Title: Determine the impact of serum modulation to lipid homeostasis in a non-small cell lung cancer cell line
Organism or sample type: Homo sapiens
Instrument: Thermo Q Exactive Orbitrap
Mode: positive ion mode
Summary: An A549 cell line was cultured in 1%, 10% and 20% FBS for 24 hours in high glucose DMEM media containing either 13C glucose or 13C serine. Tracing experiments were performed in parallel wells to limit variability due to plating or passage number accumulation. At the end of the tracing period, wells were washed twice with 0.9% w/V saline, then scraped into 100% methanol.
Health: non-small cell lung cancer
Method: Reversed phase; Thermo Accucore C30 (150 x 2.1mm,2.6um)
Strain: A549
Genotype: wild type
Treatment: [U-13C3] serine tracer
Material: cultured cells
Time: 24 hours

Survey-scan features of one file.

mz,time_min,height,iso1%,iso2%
875.729,22.74,5.8e5,32,-
1314.314,22.74,9.4e4,-,-
1186.288,22.74,8.6e4,-,-
500.472,22.75,3.0e5,-,-
806.668,22.76,6.3e5,47,14
789.688,22.78,1.1e5,-,-
501.475,22.78,9.8e4,-,-
852.250,22.78,9.5e4,-,-
397.237,22.78,8.9e4,-,-
806.723,22.79,2.9e5,-,-
901.646,22.79,1.9e5,-,-
889.667,22.79,1.4e5,-,-
549.487,22.79,1.0e5,-,-
889.787,22.79,9.2e4,-,-
925.725,22.80,6.6e5,64,-
863.691,22.80,6.0e5,71,25
844.738,22.80,4.2e5,52,-
915.683,22.80,3.3e5,65,26
1281.348,22.80,8.2e4,-,-
908.748,22.81,4.5e5,59,20
780.707,22.81,2.4e5,49,-
941.699,22.81,2.0e5,72,-
873.694,22.82,4.5e5,56,17
807.726,22.82,1.8e5,-,-
902.649,22.82,1.1e5,-,-
644.493,22.82,8.3e4,-,-
890.671,22.83,8.6e4,-,-
754.691,22.84,2.4e5,62,-
832.738,22.87,1.5e5,-,-
1027.771,22.87,9.6e4,76,-
1001.756,22.88,1.4e5,78,-
550.592,22.88,1.4e5,-,-
952.744,22.88,9.4e4,-,-
752.748,22.88,8.2e4,-,-
822.755,22.89,1.0e5,67,-
833.741,22.90,1.0e5,-,-
951.740,22.91,1.6e5,-,-
219.195,22.93,1.1e5,-,-
801.694,22.94,8.8e4,-,-
708.723,22.94,8.6e4,-,-
770.723,22.97,3.8e5,60,-
712.681,22.98,1.2e5,-,-
337.075,23.01,9.2e4,-,-
858.754,23.02,1.2e5,-,-
875.708,23.04,1.5e5,-,-
876.710,23.07,9.9e4,-,-
934.785,23.09,6.4e5,67,-
939.740,23.09,9.5e4,-,-
520.395,23.10,8.4e4,-,-
483.459,23.10,8.3e4,-,-
521.456,23.11,2.0e5,-,-
868.687,23.11,8.3e4,-,-
852.713,23.12,3.2e5,-,-
549.487,23.12,2.8e5,-,-
630.332,23.12,1.5e5,-,-
575.502,23.12,1.5e5,-,-
913.724,23.12,1.2e5,69,-
694.328,23.12,9.2e4,-,-
752.712,23.13,8.5e4,-,-
547.471,23.14,1.0e5,-,-
851.709,23.15,5.5e5,-,-
841.668,23.15,2.3e5,64,-
882.754,23.15,2.1e5,63,-
815.652,23.15,2.0e5,63,-
925.792,23.15,1.9e5,-,-
1003.771,23.15,1.2e5,64,-
495.441,23.16,1.3e5,-,-
977.756,23.16,1.0e5,-,-
550.491,23.16,1.0e5,-,-
763.606,23.16,9.0e4,-,-
523.472,23.17,1.9e5,35,-
875.788,23.17,1.4e5,-,-
497.259,23.17,9.3e4,-,-
773.662,23.18,4.8e5,55,15
996.800,23.18,3.0e5,68,-
853.716,23.18,9.2e4,-,-
762.603,23.19,1.6e5,-,-
867.684,23.19,1.2e5,-,-
960.801,23.19,1.2e5,63,-
453.238,23.19,8.9e4,-,-
978.759,23.19,8.1e4,-,-
927.740,23.20,3.3e5,74,25
899.774,23.20,2.8e5,-,-
1055.798,23.20,2.0e5,66,-
1057.295,23.20,1.8e5,-,-
1054.796,23.20,1.1e5,-,-
943.715,23.20,1.0e5,78,-
789.638,23.20,1.0e5,-,-
952.775,23.21,1.0e5,-,-
561.560,23.21,9.0e4,-,-
901.723,23.22,2.1e5,87,-
810.755,23.26,1.0e5,-,-
1024.831,23.27,4.0e5,71,-
757.668,23.31,2.8e5,49,-
453.430,23.32,1.8e5,32,-
731.652,23.33,3.9e5,50,-
691.659,23.33,1.3e5,48,-
960.801,23.36,9.0e4,74,-
1050.846,23.37,2.7e5,69,-
986.816,23.37,9.9e4,-,-
518.497,23.37,9.2e4,-,-
551.483,23.38,9.5e4,-,-
411.093,23.39,9.3e4,-,-
446.119,23.39,8.4e4,-,-
972.800,23.40,4.2e5,71,-
910.785,23.40,3.1e5,75,30
1052.854,23.40,9.9e4,-,-
969.730,23.41,4.6e5,59,27
1001.835,23.41,2.6e5,-,-
929.777,23.42,2.3e5,30,-
884.770,23.42,1.4e5,68,-
908.235,23.42,9.9e4,-,-
976.830,23.43,4.8e5,71,24
861.773,23.43,4.7e5,27,-
572.307,23.43,8.4e4,-,-
865.724,23.44,1.1e5,-,-
928.773,23.45,3.2e5,-,-
839.709,23.45,2.0e5,50,-
683.600,23.45,1.6e5,-,-
610.595,23.45,9.7e4,-,-
253.195,23.45,8.8e4,-,-
577.517,23.46,2.3e5,38,-
705.581,23.46,1.4e5,-,-
959.745,23.46,1.2e5,66,-
985.697,23.46,8.5e4,-,-
528.373,23.46,8.4e4,-,-
322.176,23.47,9.0e4,-,-
236.222,23.47,8.4e4,-,-
556.534,23.49,3.4e5,39,-
551.502,23.49,1.4e5,-,-
817.719,23.49,1.3e5,-,-
623.503,23.49,1.1e5,-,-
896.296,23.49,8.8e4,-,-
917.699,23.50,3.9e5,65,27
877.725,23.50,2.1e5,67,-
875.782,23.50,1.3e5,-,-
1058.294,23.50,1.1e5,-,-
984.275,23.50,8.3e4,-,-
787.678,23.51,1.2e5,-,-
496.275,23.51,1.2e5,-,-
979.771,23.51,1.1e5,72,-
788.573,23.52,8.3e4,-,-
1129.314,23.53,4.3e5,-,-
1129.813,23.53,2.8e5,172,-
1128.814,23.53,1.7e5,-,-
1026.847,23.54,2.5e5,-,-
839.785,23.54,1.3e5,-,-
617.634,23.54,1.0e5,-,-
1028.853,23.54,9.1e4,-,-
878.759,23.57,9.2e4,-,-
1378.325,23.58,9.0e4,-,-
1000.832,23.59,3.7e5,-,-
250.038,23.59,8.2e4,-,-
297.184,23.60,8.4e4,-,-
398.150,23.66,9.9e4,-,-
957.778,23.68,1.1e5,-,-
931.793,23.70,1.1e5,-,-
799.758,23.70,9.1e4,-,-
886.785,23.71,2.6e5,76,25
1165.824,23.71,2.1e5,212,-
1027.851,23.71,1.5e5,-,-
945.730,23.72,2.1e5,73,-
930.789,23.73,1.0e5,-,-
919.715,23.74,1.3e5,77,-
903.739,23.75,4.3e5,62,-
956.806,23.75,4.1e5,75,29
895.714,23.75,3.9e5,68,23
962.815,23.75,3.5e5,68,-
901.745,23.75,1.2e5,-,-
903.818,23.76,3.2e5,35,-
313.179,23.76,9.6e4,-,-
603.534,23.77,2.6e5,39,-
1314.312,23.77,9.7e4,-,-
1078.880,23.78,1.2e5,64,-
889.795,23.79,8.1e4,-,-
575.502,23.80,4.9e5,41,-
283.169,23.80,1.1e5,-,-
760.463,23.80,1.0e5,-,-
987.818,23.80,1.0e5,-,-
613.163,23.80,8.3e4,-,-
981.787,23.81,2.6e5,85,36
988.827,23.82,1.1e5,-,-
912.686,23.82,1.1e5,-,-
961.802,23.82,1.1e5,-,-
885.666,23.82,9.7e4,-,-
941.754,23.82,8.8e4,-,-
902.757,23.83,3.0e5,-,-
1052.862,23.83,2.5e5,75,36
852.788,23.83,1.8e5,-,-
997.762,23.83,9.7e4,-,-
391.284,23.83,9.1e4,-,-
910.784,23.84,3.4e5,63,-
929.778,23.84,1.0e5,-,-
577.518,23.85,6.4e5,36,-
1203.333,23.85,6.3e5,-,-
587.310,23.85,1.1e5,-,-
907.794,23.85,1.1e5,-,-
885.729,23.85,1.1e5,-,-
497.258,23.85,1.1e5,-,-
746.520,23.85,8.8e4,-,-
515.289,23.86,5.5e5,-,-
551.503,23.86,4.4e5,-,-
912.800,23.86,3.0e5,65,-
299.164,23.86,9.1e4,-,-
499.367,23.86,8.9e4,-,-
289.058,23.86,8.6e4,-,-
523.471,23.87,5.7e5,38,-
880.774,23.87,5.4e5,-,-
854.758,23.87,4.1e5,65,24
1202.333,23.87,3.1e5,83,-
1206.332,23.87,2.5e5,32,-
453.238,23.87,9.4e4,-,-
1058.294,23.87,8.9e4,-,-
510.478,23.87,8.7e4,-,-
1203.833,23.87,5.5e5,129,-
817.668,23.87,3.0e5,61,-
971.745,23.87,2.0e5,74,-
1206.831,23.87,9.9e4,82,-
549.415,23.87,9.4e4,-,-
251.149,23.87,8.6e4,-,-
905.756,23.88,4.1e5,64,21
903.761,23.88,1.5e5,-,-
908.235,23.88,1.2e5,-,-
921.730,23.88,9.8e4,-,-
610.594,23.88,8.1e4,-,-
881.777,23.89,3.2e5,40,-
250.038,23.89,8.2e4,-,-
929.754,23.90,4.9e5,72,-
982.821,23.90,1.9e5,77,-
552.507,23.90,1.9e5,-,-
399.250,23.90,1.5e5,-,-
849.634,23.91,8.8e4,-,-
910.257,23.92,8.8e4,-,-
1002.847,23.93,3.4e5,-,-
946.732,23.93,1.1e5,-,-
896.296,23.93,9.6e4,-,-
904.742,23.93,9.2e4,-,-
543.339,23.93,8.4e4,-,-
732.598,23.93,8.1e4,-,-
906.790,23.94,1.3e5,-,-
903.738,23.94,8.8e4,-,-
384.193,23.94,8.2e4,-,-
956.806,23.95,1.1e5,-,-
1003.850,23.96,2.5e5,-,-
391.284,23.96,8.2e4,-,-
841.726,23.98,1.3e5,57,-
324.238,23.99,9.2e4,-,-
219.195,24.00,1.1e5,-,-
644.492,24.01,9.0e4,-,-
958.822,24.02,1.0e5,-,-
1239.341,24.04,1.1e5,217,-
815.710,24.05,1.3e5,52,-
1243.838,24.05,1.3e5,-,-
300.061,24.05,9.9e4,-,-
914.762,24.06,3.4e5,65,28
938.815,24.06,2.8e5,77,27
965.835,24.06,1.6e5,-,-
892.826,24.07,3.3e5,-,-
595.552,24.07,9.2e4,-,-
893.758,24.11,2.1e5,63,-
891.818,24.11,1.2e5,-,-
1028.863,24.12,1.6e5,91,43
754.728,24.13,1.3e5,-,-
1054.878,24.13,1.2e5,65,-
708.510,24.13,9.4e4,-,-
867.740,24.14,5.4e5,58,21
890.810,24.15,3.0e5,-,-
882.790,24.15,1.9e5,77,-
990.846,24.15,1.2e5,-,-
845.750,24.15,1.1e5,-,-
568.533,24.15,6.6e5,36,-
870.830,24.15,6.0e5,29,-
556.534,24.15,2.9e5,37,-
972.749,24.15,2.0e5,-,-
940.777,24.15,2.0e5,-,-
856.774,24.15,1.8e5,57,-
883.715,24.15,1.3e5,54,-
557.409,24.15,1.0e5,-,-
956.806,24.15,9.2e4,-,-
390.110,24.15,9.2e4,-,-
563.503,24.16,9.1e4,-,-
839.780,24.16,8.2e4,-,-
491.373,24.16,8.2e4,-,-
1277.352,24.17,6.3e5,-,-
1279.351,24.17,5.4e5,56,21
947.878,24.17,2.3e5,71,-
620.564,24.17,1.1e5,-,-
984.275,24.17,9.1e4,-,-
918.842,24.18,2.6e5,-,-
941.780,24.18,1.4e5,-,-
991.850,24.18,9.9e4,-,-
932.806,24.18,8.6e4,-,-
1058.294,24.18,8.3e4,-,-
1279.850,24.19,3.6e5,83,-
971.744,24.19,2.7e5,-,-
947.745,24.19,1.4e5,53,-
538.145,24.19,1.3e5,-,-
240.232,24.19,9.4e4,-,-
1314.312,24.19,9.0e4,-,-
572.307,24.19,8.8e4,-,-
841.726,24.20,3.4e5,66,-
857.700,24.20,9.0e4,-,-
894.790,24.20,8.8e4,-,-
1277.851,24.21,5.6e5,128,-
1276.852,24.21,2.7e5,-,-
958.821,24.21,1.4e5,83,-
615.449,24.21,9.5e4,-,-
892.541,24.21,8.7e4,-,-
225.060,24.21,8.1e4,-,-
982.821,24.22,2.4e5,57,-
964.831,24.22,2.3e5,-,-
945.730,24.22,2.3e5,62,-
806.759,24.22,1.4e5,52,-
596.290,24.22,9.0e4,-,-
1378.324,24.22,9.0e4,-,-
579.534,24.22,8.2e4,-,-
921.730,24.23,8.9e4,-,-
896.851,24.24,3.7e5,31,-
815.709,24.24,2.3e5,52,-
780.744,24.24,1.8e5,49,-
871.765,24.24,1.1e5,-,-
866.811,24.25,5.8e5,-,-
888.746,24.25,5.4e5,59,23
594.550,24.25,4.1e5,34,-
906.790,24.25,2.6e5,75,-
871.829,24.25,1.1e5,-,-
1080.892,24.26,9.2e4,-,-
290.159,24.27,8.1e4,-,-
716.618,24.29,1.6e5,45,-
908.805,24.29,1.2e5,61,-
880.775,24.31,2.3e5,49,-
754.728,24.31,1.1e5,-,-
337.074,24.33,9.5e4,-,-
1314.861,24.35,5.9e5,94,-
1313.862,24.35,2.7e5,-,-
384.193,24.37,1.1e5,-,-
551.483,24.38,1.0e5,-,-
1314.362,24.39,4.9e5,-,-
941.835,24.39,1.9e5,-,-
1317.859,24.39,1.8e5,-,-
1009.818,24.41,1.1e5,87,-
1318.361,24.41,8.9e4,-,-
520.395,24.41,8.1e4,-,-
914.816,24.43,5.4e5,60,21
983.802,24.43,2.4e5,-,-
973.761,24.43,8.9e4,81,-
1007.876,24.43,8.3e4,-,-
425.310,24.43,8.2e4,-,-
930.843,24.44,6.4e5,65,22
957.786,24.44,3.2e5,71,22
923.746,24.45,6.1e5,61,19
491.373,24.45,1.0e5,-,-
966.734,24.45,9.1e4,-,-
549.415,24.45,8.9e4,-,-
512.379,24.46,1.1e5,-,-
906.760,24.46,9.2e4,-,-
253.195,24.46,8.3e4,-,-
947.746,24.46,8.1e4,-,-
924.269,24.47,1.3e5,-,-
530.311,24.47,1.0e5,-,-
934.821,24.48,3.3e5,59,-
1015.849,24.48,2.1e5,71,-
510.478,24.48,1.3e5,-,-
760.463,24.48,9.1e4,-,-
483.459,24.48,8.8e4,-,-
272.172,24.48,8.2e4,-,-
762.411,24.49,2.7e5,40,-
905.756,24.49,1.8e5,-,-
960.893,24.49,1.5e5,62,-
764.572,24.49,1.5e5,-,-
917.827,24.49,1.5e5,83,-
791.592,24.49,1.3e5,-,-
786.601,24.49,1.0e5,-,-
482.153,24.49,9.8e4,-,-
645.665,24.49,8.9e4,-,-
322.185,24.49,8.3e4,-,-
384.295,24.50,2.6e5,-,-
966.847,24.50,2.1e5,-,-
848.630,24.50,1.9e5,-,-
984.837,24.50,1.6e5,74,-
940.718,24.50,1.4e5,-,-
248.059,24.50,1.3e5,-,-
644.493,24.50,1.0e5,-,-
906.671,24.50,9.5e4,-,-
594.160,24.51,2.3e5,-,-
630.331,24.51,1.8e5,-,-
516.292,24.51,1.1e5,-,-
446.119,24.51,1.0e5,-,-
438.306,24.51,9.3e4,-,-
682.486,24.51,8.7e4,-,-
299.164,24.51,8.2e4,-,-
1350.371,24.52,2.8e5,107,-
572.326,24.52,2.6e5,-,-
703.213,24.52,2.4e5,-,-
964.830,24.52,1.8e5,59,-
939.715,24.52,1.4e5,-,-
730.531,24.52,1.4e5,-,-
588.316,24.52,1.3e5,-,-
984.274,24.52,1.2e5,-,-
960.834,24.52,1.0e5,-,-
